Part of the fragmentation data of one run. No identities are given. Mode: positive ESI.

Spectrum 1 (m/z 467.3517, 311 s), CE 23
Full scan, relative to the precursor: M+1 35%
(146.948,1)
(175.972,1)
(366.314,1)
(413.840,1)
(467.352,100)

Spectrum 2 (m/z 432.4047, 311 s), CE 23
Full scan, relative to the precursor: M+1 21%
(51.013,68)
(129.971,76)
(369.231,100)
(378.450,72)
(407.852,71)

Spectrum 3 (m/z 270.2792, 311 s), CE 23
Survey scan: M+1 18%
(270.103,1)
(270.279,100)

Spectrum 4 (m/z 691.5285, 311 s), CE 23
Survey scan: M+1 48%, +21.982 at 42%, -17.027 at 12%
(100.854,1)
(115.949,1)
(157.914,1)
(161.828,1)
(166.171,1)
(179.141,1)
(184.073,7)
(632.395,2)
(691.530,100)

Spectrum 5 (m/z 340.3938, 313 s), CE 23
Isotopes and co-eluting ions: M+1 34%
(88.095,1)
(123.032,1)
(202.066,1)
(306.701,1)
(340.394,100)

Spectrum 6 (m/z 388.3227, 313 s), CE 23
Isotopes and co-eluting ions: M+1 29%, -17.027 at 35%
(54.021,84)
(94.131,90)
(222.887,91)
(240.204,85)
(278.838,95)
(357.150,81)
(366.145,100)
(386.733,89)

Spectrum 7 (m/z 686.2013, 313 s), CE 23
(102.128,10)
(184.073,28)
(221.084,9)
(239.095,11)
(299.063,6)
(313.274,17)
(341.019,5)
(355.069,21)
(356.071,13)
(357.067,21)
(359.029,23)
(360.031,10)
(361.027,12)
(412.311,17)
(413.307,100)
(429.089,40)
(430.089,30)
(431.087,71)
(551.504,19)
(650.547,15)
(651.537,61)
(686.205,9)

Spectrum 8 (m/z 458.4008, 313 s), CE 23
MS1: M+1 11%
(83.775,82)
(92.403,78)
(93.772,98)
(94.534,77)
(124.409,100)
(126.638,87)
(212.495,99)
(285.684,94)
(305.092,93)
(349.570,85)

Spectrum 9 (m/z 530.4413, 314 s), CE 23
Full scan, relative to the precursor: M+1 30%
(66.967,14)
(104.107,32)
(164.009,24)
(184.073,37)
(341.269,23)
(367.320,23)
(369.299,75)
(375.270,13)
(397.330,19)
(460.988,13)
(463.214,35)
(487.279,100)
(488.281,14)
(512.395,23)
(527.735,11)

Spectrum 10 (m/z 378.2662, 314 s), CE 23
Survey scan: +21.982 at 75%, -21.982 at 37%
(133.842,3)
(320.787,2)
(378.266,100)

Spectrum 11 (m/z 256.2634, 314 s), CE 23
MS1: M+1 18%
(256.263,100)

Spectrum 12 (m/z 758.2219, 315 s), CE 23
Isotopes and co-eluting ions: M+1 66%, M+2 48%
(91.058,6)
(99.967,5)
(112.001,5)
(149.045,8)
(167.055,12)
(184.074,17)
(221.084,22)
(225.043,10)
(239.095,20)
(281.051,31)
(295.104,6)
(299.061,100)
(341.018,14)
(355.070,48)
(359.029,45)
(401.245,11)
(415.037,49)
(429.088,69)
(475.002,5)
(503.107,66)
(530.599,5)
(758.222,10)

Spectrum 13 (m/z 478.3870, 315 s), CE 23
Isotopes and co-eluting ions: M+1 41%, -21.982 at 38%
(58.059,2)
(59.913,2)
(71.984,1)
(114.021,1)
(130.070,2)
(320.255,2)
(408.406,2)
(478.386,100)

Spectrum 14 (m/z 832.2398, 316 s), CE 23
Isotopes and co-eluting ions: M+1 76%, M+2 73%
(87.952,8)
(89.964,8)
(184.073,17)
(221.085,23)
(225.043,8)
(239.095,15)
(281.051,10)
(283.253,8)
(284.685,8)
(299.062,34)
(355.070,100)
(359.029,8)
(377.716,9)
(401.246,14)
(415.038,21)
(429.088,14)
(585.609,8)
(626.818,9)
(801.039,8)

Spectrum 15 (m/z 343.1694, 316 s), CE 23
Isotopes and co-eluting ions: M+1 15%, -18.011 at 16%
(50.060,100)
(52.060,100)
(77.981,87)
(172.209,95)
(177.078,94)
(290.024,94)

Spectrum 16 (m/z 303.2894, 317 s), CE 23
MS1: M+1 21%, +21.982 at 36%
(53.008,40)
(53.054,40)
(138.908,49)
(156.824,43)
(237.133,100)

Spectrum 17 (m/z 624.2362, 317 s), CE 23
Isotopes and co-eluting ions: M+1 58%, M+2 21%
(84.881,54)
(178.881,59)
(184.074,100)
(198.245,57)

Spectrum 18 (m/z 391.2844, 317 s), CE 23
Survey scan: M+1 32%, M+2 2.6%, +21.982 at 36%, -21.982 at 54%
(84.011,84)
(294.056,100)
(342.404,86)

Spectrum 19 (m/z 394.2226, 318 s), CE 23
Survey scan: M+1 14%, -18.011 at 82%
(83.103,79)
(191.206,100)
(281.968,83)

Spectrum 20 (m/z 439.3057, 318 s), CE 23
(76.010,26)
(174.874,25)
(246.230,35)
(263.236,36)
(264.241,100)
(280.264,38)
(281.267,55)
(298.274,43)

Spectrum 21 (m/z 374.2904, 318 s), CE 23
(122.081,100)

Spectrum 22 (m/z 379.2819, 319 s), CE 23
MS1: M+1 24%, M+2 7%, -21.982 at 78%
(51.078,2)
(117.049,2)
(312.230,2)
(379.284,100)

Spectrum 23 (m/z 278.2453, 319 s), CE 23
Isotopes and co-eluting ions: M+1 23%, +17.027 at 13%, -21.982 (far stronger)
(52.036,8)
(74.896,8)
(224.010,7)
(278.245,100)

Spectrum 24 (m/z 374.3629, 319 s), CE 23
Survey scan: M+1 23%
(326.342,1)
(374.363,100)

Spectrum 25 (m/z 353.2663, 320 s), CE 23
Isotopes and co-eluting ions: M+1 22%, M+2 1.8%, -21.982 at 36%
(353.266,100)

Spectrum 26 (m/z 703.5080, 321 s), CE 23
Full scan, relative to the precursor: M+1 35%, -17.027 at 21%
(177.112,58)
(181.819,7)
(184.073,100)
(186.820,7)
(190.787,6)
(199.126,16)
(200.082,8)
(221.138,38)
(243.151,9)
(309.192,8)
(318.813,8)
(341.342,12)
(353.216,9)
(385.369,12)
(558.290,8)
(615.430,9)

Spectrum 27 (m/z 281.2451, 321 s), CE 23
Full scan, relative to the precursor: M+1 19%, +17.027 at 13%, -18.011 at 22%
(81.070,6)
(125.167,7)
(127.066,7)
(136.844,6)
(140.143,7)
(206.871,6)
(263.164,8)
(281.245,100)

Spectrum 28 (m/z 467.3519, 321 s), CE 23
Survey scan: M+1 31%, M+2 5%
(53.996,1)
(73.072,1)
(89.060,1)
(108.137,1)
(119.041,1)
(170.842,1)
(193.835,1)
(271.111,1)
(295.169,1)
(310.993,1)
(449.322,1)
(467.352,100)

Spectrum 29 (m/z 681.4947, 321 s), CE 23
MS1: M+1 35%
(155.099,22)
(177.112,94)
(179.101,10)
(184.073,100)
(188.982,11)
(199.126,39)
(221.139,45)
(237.729,10)
(243.152,14)
(275.806,11)
(341.342,29)
(353.217,14)
(385.369,16)
(397.245,14)
(681.488,53)

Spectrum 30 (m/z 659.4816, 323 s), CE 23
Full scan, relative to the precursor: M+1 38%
(155.099,13)
(177.112,100)
(199.126,23)
(221.139,59)
(239.079,9)
(243.151,15)
(265.164,14)
(283.083,8)
(309.191,13)
(319.909,8)
(341.342,21)
(385.368,14)
(459.853,8)
(621.926,9)

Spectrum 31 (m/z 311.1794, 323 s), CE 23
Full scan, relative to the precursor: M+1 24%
(59.049,65)
(105.070,100)
(241.137,77)
(271.910,72)
(296.322,69)

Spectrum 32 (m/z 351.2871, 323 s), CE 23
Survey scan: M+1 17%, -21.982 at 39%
(53.984,1)
(70.908,1)
(90.977,1)
(190.948,1)
(225.851,1)
(351.287,100)

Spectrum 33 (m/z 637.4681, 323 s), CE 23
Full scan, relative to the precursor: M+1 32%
(133.086,100)
(145.161,8)
(155.099,8)
(177.112,65)
(179.859,7)
(184.074,30)
(199.125,23)
(221.138,52)
(243.152,13)
(265.165,9)
(309.191,14)
(341.342,11)
(353.217,9)
(362.684,8)
(420.304,8)
(598.576,8)
(607.105,9)
(607.750,7)

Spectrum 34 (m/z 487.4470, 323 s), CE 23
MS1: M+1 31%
(61.069,47)
(88.978,62)
(130.880,45)
(206.848,53)
(331.102,51)
(445.268,100)
(469.180,74)

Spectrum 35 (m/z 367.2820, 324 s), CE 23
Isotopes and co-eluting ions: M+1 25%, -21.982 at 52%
(74.010,1)
(185.184,1)
(225.760,1)
(239.113,1)
(367.282,100)

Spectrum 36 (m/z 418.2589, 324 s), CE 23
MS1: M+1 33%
(291.174,86)
(335.651,87)
(360.112,100)

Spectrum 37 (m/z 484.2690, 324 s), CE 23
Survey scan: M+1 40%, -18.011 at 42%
(57.966,13)
(66.925,15)
(80.948,17)
(177.112,19)
(330.982,15)
(428.286,21)
(467.355,22)
(484.274,100)

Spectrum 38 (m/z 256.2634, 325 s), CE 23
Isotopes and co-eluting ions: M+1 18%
(256.263,100)

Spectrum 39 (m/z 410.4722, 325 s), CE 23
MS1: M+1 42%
(74.002,2)
(77.962,2)
(126.091,2)
(135.927,2)
(143.117,3)
(300.963,2)
(303.208,2)
(410.472,100)

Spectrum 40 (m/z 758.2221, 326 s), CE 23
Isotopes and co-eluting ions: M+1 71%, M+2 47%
(102.128,7)
(149.045,13)
(167.056,9)
(181.897,4)
(184.073,19)
(221.085,12)
(225.043,6)
(239.095,21)
(281.051,36)
(295.103,5)
(299.062,100)
(341.018,11)
(355.070,45)
(359.028,30)
(415.038,40)
(429.089,52)
(475.004,8)
(503.107,52)
(602.478,5)
(699.419,5)
(758.219,9)

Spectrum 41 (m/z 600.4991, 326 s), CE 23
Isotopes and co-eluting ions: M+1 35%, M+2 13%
(89.060,100)
(122.655,88)
(133.644,72)
(147.520,76)
(157.311,70)
(188.531,81)
(251.609,81)
(292.519,79)

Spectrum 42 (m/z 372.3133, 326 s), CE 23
(311.294,100)
(372.313,33)

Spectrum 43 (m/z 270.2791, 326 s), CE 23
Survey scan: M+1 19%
(270.279,100)

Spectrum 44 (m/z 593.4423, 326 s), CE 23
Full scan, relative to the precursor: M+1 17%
(133.086,100)
(155.099,11)
(174.993,7)
(175.097,10)
(177.112,62)
(199.125,22)
(221.139,31)
(243.152,16)
(265.165,14)
(283.175,7)
(309.190,12)
(341.341,13)
(450.274,15)

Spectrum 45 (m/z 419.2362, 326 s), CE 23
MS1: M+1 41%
(137.099,48)
(157.140,53)
(163.132,53)
(172.954,43)
(195.055,45)
(310.783,46)
(363.173,100)

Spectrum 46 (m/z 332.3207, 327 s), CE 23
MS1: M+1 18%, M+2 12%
(55.046,1)
(56.008,1)
(57.070,2)
(60.068,2)
(61.985,2)
(71.085,2)
(71.989,2)
(95.085,2)
(164.048,2)
(317.076,2)
(332.321,100)

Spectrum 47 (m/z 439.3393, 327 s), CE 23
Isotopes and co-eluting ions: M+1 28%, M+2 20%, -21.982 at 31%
(150.130,1)
(177.060,1)
(216.125,1)
(297.734,2)
(321.981,1)
(383.258,2)
(439.340,100)

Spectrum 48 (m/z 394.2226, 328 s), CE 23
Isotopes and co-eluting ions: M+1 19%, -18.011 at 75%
(64.899,82)
(66.062,83)
(96.912,73)
(287.794,100)

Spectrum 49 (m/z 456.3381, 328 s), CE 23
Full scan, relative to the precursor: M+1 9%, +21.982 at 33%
(55.049,1)
(94.987,1)
(129.017,1)
(133.874,1)
(188.232,1)
(294.016,1)
(405.793,1)
(456.337,100)

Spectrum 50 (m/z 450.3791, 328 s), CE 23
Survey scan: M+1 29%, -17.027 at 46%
(84.833,87)
(101.535,84)
(106.286,76)
(113.292,82)
(129.486,78)
(132.510,76)
(169.280,99)
(174.861,100)
(221.506,95)
(356.583,80)
(391.776,86)

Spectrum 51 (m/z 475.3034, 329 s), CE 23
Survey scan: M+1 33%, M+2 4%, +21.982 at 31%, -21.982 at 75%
(363.172,3)
(401.230,4)
(409.064,1)
(419.234,3)
(431.310,1)
(475.303,100)

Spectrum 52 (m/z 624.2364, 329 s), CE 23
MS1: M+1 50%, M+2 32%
(72.964,61)
(95.967,67)
(103.951,66)
(107.890,69)
(126.004,65)
(143.125,64)
(184.073,74)
(252.086,69)
(260.280,62)
(263.015,71)
(272.272,85)
(295.103,100)
(332.781,76)
(334.091,70)
(498.287,83)

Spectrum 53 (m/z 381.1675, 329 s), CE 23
(57.055,3)
(91.975,3)
(155.959,3)
(201.067,3)
(283.697,3)
(381.167,100)

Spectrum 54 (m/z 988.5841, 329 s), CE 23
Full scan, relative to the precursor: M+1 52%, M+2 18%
(361.020,5)
(405.009,7)
(423.020,4)
(433.003,12)
(451.014,100)
(461.072,6)
(469.024,13)
(473.145,5)
(479.082,8)
(507.077,42)
(525.087,20)
(535.144,13)
(547.218,7)
(563.138,13)
(581.151,18)
(591.206,10)
(637.214,13)
(647.270,6)

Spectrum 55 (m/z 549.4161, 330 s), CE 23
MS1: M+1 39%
(133.086,100)
(177.112,70)
(199.125,23)
(221.139,50)
(243.152,19)
(287.833,16)
(322.025,13)
(369.061,13)
(401.162,14)

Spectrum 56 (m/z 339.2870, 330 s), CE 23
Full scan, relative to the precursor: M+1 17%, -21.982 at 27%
(339.287,100)

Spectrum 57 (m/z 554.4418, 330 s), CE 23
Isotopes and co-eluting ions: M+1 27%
(102.128,100)
(103.877,60)
(110.150,60)
(133.086,66)
(203.818,74)
(340.182,58)

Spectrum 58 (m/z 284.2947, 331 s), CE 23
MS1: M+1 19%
(284.294,100)

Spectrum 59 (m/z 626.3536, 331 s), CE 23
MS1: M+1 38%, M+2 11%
(67.897,43)
(73.044,37)
(274.982,100)
(302.743,45)
(349.055,79)
(459.464,44)
(570.009,43)

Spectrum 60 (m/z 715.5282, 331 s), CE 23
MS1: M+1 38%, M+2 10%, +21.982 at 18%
(133.065,9)
(184.073,100)
(225.107,8)
(264.777,7)
(311.855,7)
(314.363,8)
(399.082,8)
(565.842,7)
(631.311,11)
(659.198,17)
(683.500,71)

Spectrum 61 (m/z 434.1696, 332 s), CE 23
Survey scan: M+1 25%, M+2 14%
(57.902,85)
(196.980,100)

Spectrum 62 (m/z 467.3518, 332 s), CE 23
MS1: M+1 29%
(127.910,2)
(201.897,2)
(231.043,2)
(407.430,2)
(467.351,100)

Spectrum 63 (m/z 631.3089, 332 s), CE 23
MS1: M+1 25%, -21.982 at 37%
(89.060,2)
(134.844,1)
(341.242,1)
(371.037,5)
(421.879,1)
(427.101,2)
(498.143,1)
(501.173,26)
(557.235,18)
(575.244,2)
(631.308,100)

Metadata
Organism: Homo sapiens
Instrument: Thermo Orbitrap Exploris 240
Study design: Human fibroblasts were infected with HCMV or mock-infected and fed a deuterium-labeled LPC(17:0) tracer or ethanol vehicle. Lipids were extracted at 24, 48 and 72 hours post infection to measure PC synthesis via the Lands cycle.
Strain: HFF-hTERT fibroblasts
Time: 72 hours post infection
Treatment: HCMV infection (TB40/E-GFP)
Material: cultured fibroblast cells
Project: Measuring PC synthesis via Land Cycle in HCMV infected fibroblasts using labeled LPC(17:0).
